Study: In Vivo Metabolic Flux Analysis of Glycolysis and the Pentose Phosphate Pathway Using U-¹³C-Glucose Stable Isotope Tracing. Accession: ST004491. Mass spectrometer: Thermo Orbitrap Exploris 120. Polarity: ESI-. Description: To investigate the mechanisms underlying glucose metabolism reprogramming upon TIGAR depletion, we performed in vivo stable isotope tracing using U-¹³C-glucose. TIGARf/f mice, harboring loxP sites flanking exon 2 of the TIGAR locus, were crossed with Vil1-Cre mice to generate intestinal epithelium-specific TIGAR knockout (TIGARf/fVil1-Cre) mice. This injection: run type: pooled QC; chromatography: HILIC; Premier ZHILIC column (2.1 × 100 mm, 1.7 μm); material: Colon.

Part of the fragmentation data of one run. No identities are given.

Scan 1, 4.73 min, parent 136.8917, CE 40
{"ions": [[93.0348, 2], [93.0454, 2], [99.9259, 4], [136.8919, 100]]}

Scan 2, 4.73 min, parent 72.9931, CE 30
{"ions": [[72.9932, 10], [73.0296, 100]]}

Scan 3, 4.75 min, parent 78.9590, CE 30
{"ions": [[53.3385, 18], [54.1035, 19], [55.2271, 19], [58.8566, 18], [62.2579, 16], [78.9590, 100]]}

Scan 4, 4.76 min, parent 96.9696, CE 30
{"ions": [[78.9591, 100], [96.9698, 63]]}

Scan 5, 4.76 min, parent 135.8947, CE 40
{"ions": [[61.9885, 4], [66.0099, 7], [75.0093, 4], [93.0207, 14], [100.9261, 6], [109.0158, 3], [135.8949, 100]]}

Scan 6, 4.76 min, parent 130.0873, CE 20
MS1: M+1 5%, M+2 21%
{"ions": [[58.0380, 4], [130.0874, 100]]}

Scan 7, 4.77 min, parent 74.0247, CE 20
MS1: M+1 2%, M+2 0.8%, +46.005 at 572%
{"ions": [[53.6720, 1], [74.0248, 100]]}

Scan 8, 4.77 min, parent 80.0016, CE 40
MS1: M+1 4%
{"ions": [[51.2346, 3], [62.9133, 3], [80.0016, 100]]}

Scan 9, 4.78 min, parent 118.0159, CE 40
{"ions": [[66.0097, 4], [74.0248, 29], [90.0099, 31], [100.9260, 71], [118.0160, 100]]}

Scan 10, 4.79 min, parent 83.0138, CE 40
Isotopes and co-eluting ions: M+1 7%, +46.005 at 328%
{"ions": [[55.0191, 76], [83.0137, 100]]}

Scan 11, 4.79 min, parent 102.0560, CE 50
{"ions": [[58.9061, 40], [61.9884, 70], [71.2151, 36], [102.0562, 100]]}

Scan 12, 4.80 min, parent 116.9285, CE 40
{"ions": [[66.0098, 13], [74.0248, 50], [87.9782, 6], [90.0097, 71], [98.1139, 6], [100.9260, 100]]}

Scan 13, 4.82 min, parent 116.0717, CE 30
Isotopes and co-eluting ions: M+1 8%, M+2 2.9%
{"ions": [[99.9257, 43], [116.0717, 100]]}

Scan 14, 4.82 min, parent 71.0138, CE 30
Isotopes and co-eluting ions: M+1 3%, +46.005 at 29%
{"ions": [[64.6438, 4], [71.0139, 100]]}

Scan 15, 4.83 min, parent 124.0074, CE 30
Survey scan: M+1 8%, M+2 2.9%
{"ions": [[79.9573, 29], [124.0073, 100]]}

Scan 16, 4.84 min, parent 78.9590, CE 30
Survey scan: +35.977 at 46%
{"ions": [[78.9189, 13], [78.9590, 100], [79.0176, 14]]}

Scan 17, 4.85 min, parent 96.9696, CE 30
{"ions": [[78.9590, 100], [96.9695, 83]]}

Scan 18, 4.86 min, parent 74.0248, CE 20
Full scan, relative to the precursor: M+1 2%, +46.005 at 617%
{"ions": [[67.9344, 2], [74.0248, 100]]}

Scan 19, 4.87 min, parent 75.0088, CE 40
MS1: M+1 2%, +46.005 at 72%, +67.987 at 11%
{"ions": [[71.0540, 8], [75.0089, 100]]}

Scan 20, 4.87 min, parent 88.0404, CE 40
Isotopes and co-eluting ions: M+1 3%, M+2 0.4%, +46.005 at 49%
{"ions": [[52.9431, 2], [88.0404, 100]]}

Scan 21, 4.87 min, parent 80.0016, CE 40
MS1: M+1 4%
{"ions": [[66.2129, 2], [80.0017, 100]]}

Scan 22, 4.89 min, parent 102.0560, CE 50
{"ions": [[69.1644, 49], [102.0560, 100]]}

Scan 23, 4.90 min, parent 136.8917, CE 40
{"ions": [[93.0454, 2], [99.9259, 5], [136.8918, 100]]}

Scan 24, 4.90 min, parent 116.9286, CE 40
{"ions": [[66.0099, 13], [74.0249, 48], [89.9547, 6], [90.0099, 52], [100.9261, 100]]}

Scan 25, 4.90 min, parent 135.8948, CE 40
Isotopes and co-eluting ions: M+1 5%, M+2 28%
{"ions": [[61.0543, 4], [65.0147, 4], [66.0101, 8], [75.0088, 8], [93.0206, 20], [96.0275, 3], [100.9265, 4], [135.8947, 100]]}

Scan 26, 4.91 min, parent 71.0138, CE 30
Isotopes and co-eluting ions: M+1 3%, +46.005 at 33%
{"ions": [[59.3667, 5], [71.0139, 100]]}

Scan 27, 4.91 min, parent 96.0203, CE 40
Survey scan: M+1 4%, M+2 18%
{"ions": [[78.8568, 2], [96.0204, 100]]}

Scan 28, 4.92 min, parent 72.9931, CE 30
{"ions": [[52.8554, 32], [72.9932, 100]]}

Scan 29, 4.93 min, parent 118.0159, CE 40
{"ions": [[66.0098, 8], [74.0248, 33], [90.0098, 34], [100.9260, 72], [118.0160, 100]]}

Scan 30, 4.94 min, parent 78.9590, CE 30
{"ions": [[53.1207, 12], [66.3341, 11], [72.7125, 12], [78.9591, 100]]}

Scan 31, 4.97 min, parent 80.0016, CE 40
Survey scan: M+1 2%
{"ions": [[60.4318, 3], [80.0016, 100]]}

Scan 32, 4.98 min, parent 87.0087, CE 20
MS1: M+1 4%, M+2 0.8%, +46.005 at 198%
{"ions": [[59.0138, 4], [87.0088, 100]]}

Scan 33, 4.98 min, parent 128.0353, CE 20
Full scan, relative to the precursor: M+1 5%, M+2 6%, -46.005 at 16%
{"ions": [[57.0348, 4], [128.0355, 100]]}

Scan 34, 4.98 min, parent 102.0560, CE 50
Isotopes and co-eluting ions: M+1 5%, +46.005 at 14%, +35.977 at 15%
{"ions": [[61.9888, 81], [72.9554, 60], [102.0564, 100]]}

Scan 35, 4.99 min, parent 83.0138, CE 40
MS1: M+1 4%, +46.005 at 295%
{"ions": [[55.0190, 73], [83.0137, 100]]}

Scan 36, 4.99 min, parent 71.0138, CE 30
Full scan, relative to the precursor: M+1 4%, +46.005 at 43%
{"ions": [[71.0139, 100]]}

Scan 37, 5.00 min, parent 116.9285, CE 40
{"ions": [[66.0095, 8], [74.0248, 33], [90.0097, 45], [100.9259, 100]]}

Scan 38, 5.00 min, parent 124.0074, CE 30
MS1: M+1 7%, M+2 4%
{"ions": [[79.9575, 26], [124.0075, 100]]}

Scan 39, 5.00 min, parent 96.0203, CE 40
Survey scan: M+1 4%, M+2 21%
{"ions": [[69.0095, 3], [76.0658, 2], [96.0203, 100]]}

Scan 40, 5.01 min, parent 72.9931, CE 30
{"ions": [[72.9931, 11], [73.0296, 100]]}

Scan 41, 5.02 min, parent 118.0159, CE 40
{"ions": [[66.0097, 11], [73.9214, 5], [74.0249, 19], [74.0365, 3], [90.0098, 31], [100.9259, 32], [118.0158, 100]]}

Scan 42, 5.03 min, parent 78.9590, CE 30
{"ions": [[65.6341, 11], [65.6393, 13], [70.5809, 11], [78.9591, 100]]}

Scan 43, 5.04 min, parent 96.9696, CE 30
{"ions": [[78.9592, 100], [78.9643, 17], [96.9697, 50]]}

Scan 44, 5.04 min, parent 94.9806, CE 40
{"ions": [[76.9701, 100], [94.9809, 75]]}

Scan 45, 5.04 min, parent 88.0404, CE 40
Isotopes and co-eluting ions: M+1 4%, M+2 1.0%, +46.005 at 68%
{"ions": [[53.1679, 2], [71.4302, 2], [72.6663, 2], [88.0405, 100]]}

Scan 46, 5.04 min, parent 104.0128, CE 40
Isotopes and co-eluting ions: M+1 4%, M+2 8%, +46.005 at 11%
{"ions": [[68.9876, 5], [74.8276, 5], [104.0130, 100]]}

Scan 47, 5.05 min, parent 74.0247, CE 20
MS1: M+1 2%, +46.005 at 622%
{"ions": [[50.4445, 2], [53.2575, 2], [69.6173, 2], [74.0249, 100]]}

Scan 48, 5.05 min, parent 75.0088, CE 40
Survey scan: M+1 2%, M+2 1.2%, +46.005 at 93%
{"ions": [[68.5621, 9], [75.0087, 100]]}

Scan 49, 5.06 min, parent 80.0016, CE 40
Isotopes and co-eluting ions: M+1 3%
{"ions": [[54.0423, 3], [80.0016, 100]]}

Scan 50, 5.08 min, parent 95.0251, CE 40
{"ions": [[59.4124, 9], [76.9702, 66], [95.0252, 100]]}

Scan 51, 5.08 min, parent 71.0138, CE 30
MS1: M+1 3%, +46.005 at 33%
{"ions": [[54.8368, 7], [71.0139, 100]]}
